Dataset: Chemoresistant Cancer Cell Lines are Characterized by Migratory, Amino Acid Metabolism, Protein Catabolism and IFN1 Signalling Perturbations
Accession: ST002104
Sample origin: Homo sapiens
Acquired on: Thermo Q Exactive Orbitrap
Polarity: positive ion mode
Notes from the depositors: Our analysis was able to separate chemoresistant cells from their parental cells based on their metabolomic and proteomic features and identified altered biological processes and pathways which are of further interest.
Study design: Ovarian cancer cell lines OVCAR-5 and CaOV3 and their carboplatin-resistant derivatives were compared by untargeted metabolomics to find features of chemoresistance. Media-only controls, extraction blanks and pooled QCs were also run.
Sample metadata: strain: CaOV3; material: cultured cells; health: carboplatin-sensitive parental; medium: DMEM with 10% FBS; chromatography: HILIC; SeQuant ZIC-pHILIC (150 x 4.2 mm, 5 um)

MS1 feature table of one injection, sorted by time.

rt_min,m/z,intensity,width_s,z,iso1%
14.04,162.113,1.1e6,7,-,-
14.04,146.987,1.0e6,11,-,-
14.05,206.056,6.8e6,15,-,-
14.05,183.086,4.9e6,13,-,-
14.05,413.778,2.1e6,23,-,-
14.05,460.154,1.3e6,5,-,-
14.05,95.060,1.0e6,8,-,-
14.07,194.103,3.1e6,15,-,-
14.07,214.091,2.3e6,15,-,-
14.07,349.117,2.3e6,21,-,-
14.07,676.809,1.2e6,5,-,-
14.07,169.949,9.7e5,14,-,-
14.08,116.071,1.9e6,22,-,-
14.08,194.118,1.2e6,44,-,-
14.10,588.214,5.4e6,11,1,26
14.10,416.157,2.7e6,11,-,-
14.10,387.150,1.9e6,15,-,-
14.10,481.039,1.9e6,11,-,-
14.10,104.071,1.4e6,15,-,-
14.10,300.119,1.1e6,6,-,-
14.10,690.023,9.7e5,5,-,-
14.11,459.058,4.3e6,14,-,-
14.11,309.188,1.6e6,9,-,-
14.11,128.963,1.3e6,9,-,-
14.11,172.061,1.3e6,10,-,-
14.11,522.060,1.1e6,8,-,-
14.11,319.903,1.1e6,11,-,-
14.11,374.236,1.0e6,11,-,-
14.13,213.099,4.2e6,19,-,-
14.13,194.886,2.1e6,23,-,-
14.13,402.144,2.1e6,19,-,-
14.13,309.081,1.5e6,9,-,-
14.13,175.072,1.0e6,5,-,-
14.13,234.930,9.5e5,5,-,-
14.14,177.069,5.9e6,13,1,16
14.14,130.050,5.4e6,14,-,-
14.14,229.118,4.0e6,15,-,-
14.14,437.075,2.1e6,13,-,-
14.14,940.964,1.6e6,11,-,-
14.14,186.077,1.5e6,13,-,-
14.14,415.776,1.2e6,15,-,-
14.14,434.070,9.2e5,9,-,-
14.16,543.040,4.8e6,14,-,-
14.16,689.022,3.6e6,13,-,-
14.16,174.087,3.0e6,17,-,-
14.16,627.022,2.6e6,11,-,-
14.16,605.041,2.5e6,14,-,-
14.16,435.065,2.4e6,11,-,-
14.16,385.150,2.1e6,13,-,-
14.16,414.140,1.9e6,14,-,-
14.16,639.232,1.5e6,9,-,-
14.16,581.048,1.5e6,15,-,-
14.16,665.029,1.3e6,9,-,-
14.16,878.967,1.2e6,11,-,-
14.16,705.837,1.0e6,6,-,-
14.17,386.146,6.9e6,16,-,-
14.17,413.084,6.4e6,15,-,-
14.17,542.199,3.9e6,8,1,20
14.17,273.108,3.5e6,13,-,-
14.17,148.043,3.5e6,12,-,-
14.17,261.144,2.9e6,13,-,-
14.17,412.087,2.0e6,14,-,-
14.17,192.040,1.9e6,12,-,-
14.17,856.984,1.7e6,14,-,-
14.17,592.829,1.6e6,15,-,-
14.17,85.029,1.6e6,12,-,-
14.17,162.076,1.4e6,13,-,-
14.17,528.888,9.4e5,13,-,-
14.17,230.079,9.3e5,8,-,-
14.19,442.901,5.4e6,26,-,-
14.19,180.087,4.2e6,15,-,-
14.19,335.095,2.9e6,7,-,-
14.19,552.812,1.6e6,15,-,-
14.19,415.067,1.5e6,13,-,-
14.19,565.021,1.5e6,12,-,-
14.19,794.984,1.4e6,15,-,-
14.19,676.810,1.3e6,9,-,-
14.19,1220.718,1.1e6,10,-,-
14.19,242.064,9.4e5,5,-,-
14.20,252.108,6.7e6,11,-,-
14.20,486.867,6.1e6,23,-,-
14.20,129.957,3.1e6,33,-,-
14.20,773.003,3.1e6,15,-,-
14.20,654.828,3.0e6,22,-,-
14.20,217.130,2.9e6,10,-,-
14.20,884.792,2.5e6,19,-,-
14.20,519.049,1.4e6,11,-,-
14.20,220.082,1.3e6,8,-,-
14.20,603.030,1.1e6,9,-,-
14.20,123.964,1.1e6,14,-,-
14.22,632.847,6.8e6,22,-,-
14.22,694.847,6.2e6,23,-,-
14.22,521.058,6.0e6,15,-,-
14.22,800.811,4.1e6,20,-,-
14.22,390.105,2.5e6,12,-,-
14.22,862.809,2.0e6,18,-,-
14.22,968.773,1.7e6,19,-,-
14.22,946.790,1.7e6,19,-,-
14.22,286.151,1.5e6,12,-,-
14.23,380.874,7.1e6,23,-,-
14.23,306.062,6.8e6,17,-,-
14.23,251.124,3.3e6,11,-,-
14.23,378.116,3.2e6,12,-,-
14.23,400.097,3.0e6,15,-,-
14.23,341.262,2.9e6,25,-,-
14.23,192.888,2.5e6,19,-,-
14.23,738.809,2.3e6,12,-,-
14.23,112.087,2.0e6,40,-,-
14.23,1052.755,1.9e6,15,-,-
14.23,358.894,1.6e6,23,-,-
14.23,128.969,1.5e6,13,-,-
14.23,1136.736,1.5e6,15,-,-
14.23,711.001,1.4e6,8,-,-
14.23,392.105,1.3e6,15,-,-
14.23,128.936,1.1e6,20,-,-
14.25,274.935,6.9e6,31,-,-
14.25,351.752,6.7e6,26,2,30
14.25,106.972,6.5e6,39,-,-
14.25,716.829,4.8e6,21,-,-
14.25,570.847,3.5e6,23,-,-
14.25,395.215,3.4e6,63,-,-
14.25,455.349,1.0e6,14,-,-
14.26,778.830,3.9e6,22,-,-
14.26,362.241,2.9e6,8,-,-
14.26,508.847,1.9e6,14,-,-
14.28,446.845,4.3e6,23,-,-
14.28,323.958,4.2e6,6,-,-
14.28,424.864,3.8e6,23,-,-
14.28,235.025,2.1e6,6,-,-
14.28,1030.773,2.0e6,19,-,-
14.29,325.956,5.0e6,5,-,-
14.29,350.025,2.3e6,14,-,-
14.29,440.198,1.8e6,11,-,-
14.29,527.886,1.7e6,18,-,-
14.29,703.498,1.4e6,35,-,-
14.29,92.058,9.2e5,14,-,-
14.31,343.165,2.2e6,15,-,-
14.31,706.945,1.9e6,13,-,-
14.31,365.146,1.2e6,7,-,-
14.31,234.930,1.2e6,5,-,-
14.31,1042.871,9.5e5,5,-,-
14.32,321.997,2.2e6,8,-,-
14.32,130.958,1.9e6,35,-,-
14.32,198.023,1.4e6,9,-,-
14.32,896.891,1.2e6,7,-,-
14.34,131.312,3.1e6,19,-,-
14.34,132.847,2.9e6,14,-,-
14.34,560.964,2.6e6,12,-,-
14.34,606.824,2.3e6,5,-,-
14.34,502.857,1.8e6,11,-,-
14.34,668.824,1.8e6,8,-,-
14.34,460.841,1.8e6,9,-,-
14.34,128.944,1.7e6,22,-,-
14.34,573.970,1.7e6,10,-,-
14.36,285.128,5.7e6,11,-,-
14.36,622.964,5.4e6,13,-,-
14.36,282.005,4.4e6,9,-,-
14.36,131.315,3.1e6,13,-,-
14.36,344.005,2.5e6,14,-,-
14.36,376.858,2.5e6,14,-,-
14.36,584.841,2.3e6,7,-,-
14.36,534.940,1.8e6,14,-,-
14.36,690.805,1.7e6,6,-,-
14.36,427.987,1.3e6,11,-,-
14.37,500.860,4.5e6,12,-,-
14.37,358.245,4.4e6,13,1,31
14.37,398.841,3.2e6,9,-,-
14.37,328.044,2.9e6,22,-,-
14.37,522.842,2.1e6,11,-,-
14.37,132.851,2.1e6,11,-,-
14.37,422.080,1.4e6,13,-,-
14.37,387.969,1.3e6,5,-,-
14.37,365.987,1.3e6,7,-,-
14.37,696.536,1.2e6,16,-,-
14.37,283.123,1.2e6,25,-,-
14.37,400.838,1.1e6,7,-,-
14.39,188.909,3.2e6,23,-,-
14.39,438.859,2.1e6,12,-,-
14.39,680.920,1.9e6,13,-,-
14.39,334.866,1.7e6,11,-,-
14.39,416.878,1.5e6,10,-,-
14.39,416.198,1.2e6,5,-,-
14.40,702.496,5.2e6,41,-,-
14.40,233.999,4.1e6,11,-,-
14.40,228.902,3.8e6,18,-,-
14.40,332.895,3.6e6,15,-,-
14.40,354.877,3.4e6,12,-,-
14.40,272.892,2.6e6,16,-,-
14.40,294.873,2.6e6,15,-,-
14.40,273.992,2.1e6,8,-,-
14.40,764.905,1.6e6,6,-,-
14.42,87.079,3.5e6,17,-,-
14.42,284.863,2.8e6,22,-,-
14.42,352.832,2.2e6,17,-,-
14.42,547.947,1.3e6,7,-,-
14.42,134.076,1.1e6,17,-,-
14.43,270.894,7.1e6,19,-,-
14.43,596.941,5.1e6,14,-,-
14.43,332.868,3.7e6,15,-,-
14.43,246.868,3.6e6,26,-,-
14.43,104.993,3.2e6,15,-,-
14.43,350.835,3.1e6,16,-,-
14.43,248.996,2.6e6,16,-,-
14.43,474.835,2.3e6,15,-,-
14.43,666.998,1.6e6,15,-,-
14.43,308.868,1.4e6,16,-,-
14.43,510.915,1.3e6,17,-,-
14.43,392.824,9.5e5,15,-,-
14.45,309.017,7.1e6,20,-,-
14.45,366.975,2.6e6,11,-,-
14.45,428.976,2.3e6,13,-,-
14.45,291.958,1.5e6,7,-,-
14.45,234.035,1.5e6,14,-,-
14.45,352.253,1.5e6,12,-,-
14.45,269.976,1.4e6,8,-,-
14.45,178.086,1.3e6,31,-,-
14.45,334.122,1.3e6,10,-,-
14.45,214.014,1.3e6,6,-,-
14.45,486.934,1.2e6,14,-,-
14.45,738.879,1.1e6,14,-,-
14.45,260.135,1.1e6,9,-,-
14.45,148.061,1.1e6,11,-,-
14.45,512.959,1.1e6,14,-,-
14.46,570.917,3.3e6,16,-,-
14.46,164.948,2.8e6,18,-,-
14.46,212.018,2.7e6,8,-,-
14.46,546.891,2.2e6,21,-,-
14.46,598.938,1.6e6,17,-,-
14.46,328.853,1.4e6,19,-,-
14.46,412.835,1.3e6,14,-,-
14.46,155.056,1.3e6,12,-,-
14.46,132.030,1.0e6,7,-,-
14.46,235.996,1.0e6,9,-,-
14.48,286.860,2.4e6,17,-,-
14.48,654.899,1.6e6,14,-,-
14.48,508.916,1.4e6,17,-,-
14.48,386.002,1.1e6,7,-,-
14.48,222.023,1.0e6,12,-,-
14.48,408.794,1.0e6,15,-,-
14.49,476.329,7.0e6,80,1,19
14.49,572.914,2.7e6,20,-,-
14.49,248.913,2.3e6,18,-,-
14.49,476.833,1.7e6,13,2,81
14.49,724.955,1.4e6,12,-,-
14.49,448.813,1.3e6,20,-,-
14.49,222.889,1.3e6,50,-,-
14.49,334.891,1.3e6,15,-,-
14.49,628.875,1.1e6,15,-,-
14.51,162.951,7.2e6,19,-,-
14.51,151.048,3.9e6,12,-,-
14.51,173.030,2.4e6,14,-,-
14.51,642.970,1.7e6,14,-,-
14.51,220.910,1.6e6,13,-,-
14.51,132.048,1.4e6,6,-,-
14.51,144.066,1.4e6,10,-,-
14.51,525.057,1.4e6,12,-,-
14.51,280.931,1.2e6,18,-,-
14.51,132.109,1.1e6,9,-,-
14.51,465.054,1.0e6,10,-,-
14.51,712.856,9.9e5,12,-,-
14.51,371.017,9.4e5,8,-,-
14.52,463.057,3.4e6,15,-,-
14.52,402.952,3.2e6,14,-,-
14.52,224.969,2.4e6,15,-,-
14.52,404.949,2.2e6,17,-,-
14.52,344.994,2.2e6,17,-,-
14.52,520.866,1.9e6,42,-,-
14.52,284.990,1.7e6,15,-,-
14.52,583.016,1.6e6,11,-,-
14.52,640.973,1.4e6,14,-,-
14.52,630.871,1.4e6,12,-,-
14.52,585.012,1.2e6,7,-,-
14.52,777.001,1.0e6,12,-,-
14.54,222.972,6.0e6,21,-,-
14.54,203.016,3.3e6,11,-,-
14.54,306.871,2.0e6,17,-,-
14.54,315.958,1.6e6,12,-,-
14.54,262.015,1.4e6,17,-,-
14.54,172.061,1.2e6,14,-,-
14.54,503.028,1.2e6,12,-,-
14.54,750.979,1.2e6,13,-,-
14.55,244.871,6.1e6,22,-,-
14.55,180.087,3.9e6,21,-,-
14.55,340.952,2.8e6,19,-,-
14.55,257.999,2.6e6,16,-,-
14.55,544.893,2.5e6,16,-,-
14.55,130.064,1.7e6,13,-,-
14.55,369.061,1.5e6,14,-,-
14.55,726.952,1.1e6,8,-,-
14.55,460.911,1.0e6,15,-,-
14.55,679.094,1.0e6,15,-,-
14.57,282.993,3.8e6,18,-,-
14.57,367.066,3.0e6,15,-,-
14.57,342.949,1.7e6,19,-,-
14.57,656.895,1.2e6,16,-,-
14.57,700.927,1.2e6,9,-,-
14.57,342.821,1.1e6,15,-,-
14.57,522.865,1.1e6,15,-,-
14.57,279.981,9.7e5,13,-,-
14.58,389.048,1.7e6,12,-,-
14.58,123.055,1.1e6,13,-,-
14.60,205.057,3.8e6,19,-,-
14.60,157.074,2.3e6,14,-,-
14.60,500.037,1.4e6,17,-,-
14.60,604.848,1.1e6,15,-,-
14.60,221.063,1.0e6,14,-,-
14.60,248.864,9.3e5,15,-,-
14.60,131.070,9.3e5,11,-,-
14.61,329.949,9.3e5,7,-,-
14.63,249.157,5.5e6,47,1,20
14.63,384.119,3.1e6,24,-,-
14.63,186.011,1.4e6,15,-,-
14.63,135.003,1.1e6,22,-,-
14.63,146.165,9.2e5,13,-,-
14.64,312.066,2.2e6,14,-,-
14.64,327.952,2.2e6,13,-,-
14.64,269.994,2.0e6,15,-,-
14.64,104.993,2.0e6,10,-,-
14.66,301.929,2.0e6,17,-,-
14.66,303.926,1.4e6,11,-,-
14.66,259.114,1.3e6,10,-,-
14.66,120.081,1.2e6,15,-,-
14.66,385.911,1.1e6,9,-,-
14.66,387.908,9.9e5,8,-,-
14.66,98.983,9.3e5,5,-,-
14.67,460.010,5.6e6,17,1,10
14.67,290.084,5.5e6,15,1,14
14.67,282.056,3.2e6,22,-,-
14.67,159.996,2.2e6,15,-,-
14.67,344.093,1.7e6,13,-,-
14.67,422.983,1.7e6,11,-,-
14.67,339.077,1.3e6,14,-,-
14.67,698.029,1.3e6,6,-,-
14.67,333.018,1.2e6,9,-,-
14.67,204.022,1.2e6,7,-,-
14.67,305.970,1.2e6,7,-,-
14.67,297.941,1.1e6,15,-,-
14.69,420.987,3.0e6,10,-,-
14.69,372.040,2.4e6,15,-,-
14.69,231.970,1.6e6,14,-,-
14.70,142.048,4.6e6,13,-,-
14.70,363.028,3.5e6,12,-,-
14.70,174.011,2.1e6,12,-,-
14.70,295.114,1.9e6,16,-,-
14.70,340.015,1.5e6,15,-,-
14.70,94.062,1.2e6,10,-,-
14.72,339.902,5.6e6,16,-,-
14.72,305.070,5.4e6,10,-,-
14.72,577.924,3.9e6,15,-,-
14.72,462.007,3.8e6,15,-,-
14.72,268.103,3.5e6,12,-,-
14.72,575.927,3.2e6,15,-,-
14.72,261.981,2.3e6,15,-,-
14.72,579.921,1.6e6,17,-,-
14.72,307.895,1.6e6,13,-,-
14.72,365.025,1.2e6,9,-,-
14.72,471.146,1.1e6,13,-,-
14.73,337.905,6.5e6,15,-,-
14.73,134.019,6.4e6,13,-,-
14.73,238.092,4.8e6,18,-,-
14.73,229.118,3.7e6,23,-,-
14.73,184.136,3.0e6,6,-,-
14.73,341.899,2.4e6,13,-,-
14.73,397.861,2.2e6,17,-,-
14.73,515.775,1.8e6,8,-,-
14.73,395.864,1.7e6,15,-,-
14.73,261.077,1.4e6,14,-,-
14.73,275.059,1.0e6,6,-,-
14.75,402.051,6.5e6,17,1,15
14.75,281.944,6.2e6,14,-,-
14.75,317.095,3.3e6,15,-,-
14.75,387.122,3.1e6,18,-,-
14.75,457.817,2.0e6,18,-,-
14.75,193.975,1.4e6,12,-,-
14.75,538.901,1.4e6,11,-,-
14.75,633.885,1.2e6,15,-,-
14.76,191.977,3.8e6,13,-,-
14.76,91.059,3.7e6,14,-,-
14.76,517.969,2.5e6,15,-,-
14.76,347.095,2.1e6,11,-,-
14.76,249.936,2.0e6,11,-,-
14.76,206.075,1.7e6,4,-,-
14.76,635.882,1.5e6,15,-,-
14.76,425.809,1.3e6,6,-,-
14.76,688.950,1.2e6,9,-,-
14.76,536.904,1.2e6,12,-,-
14.76,184.119,1.1e6,5,-,-
14.78,184.143,4.0e6,5,-,-
14.78,455.820,3.3e6,12,-,-
14.78,165.033,2.4e6,15,-,-
14.78,519.965,2.2e6,20,-,-
14.78,453.822,1.7e6,16,-,-
14.78,182.815,1.6e6,11,-,-
14.78,399.858,1.5e6,12,-,-
14.78,251.933,1.4e6,12,-,-
14.78,309.892,1.4e6,14,-,-
14.78,397.973,9.2e5,22,-,-
14.79,515.077,3.0e6,9,-,-
14.79,262.051,1.8e6,20,-,-
14.79,405.054,1.4e6,12,-,-
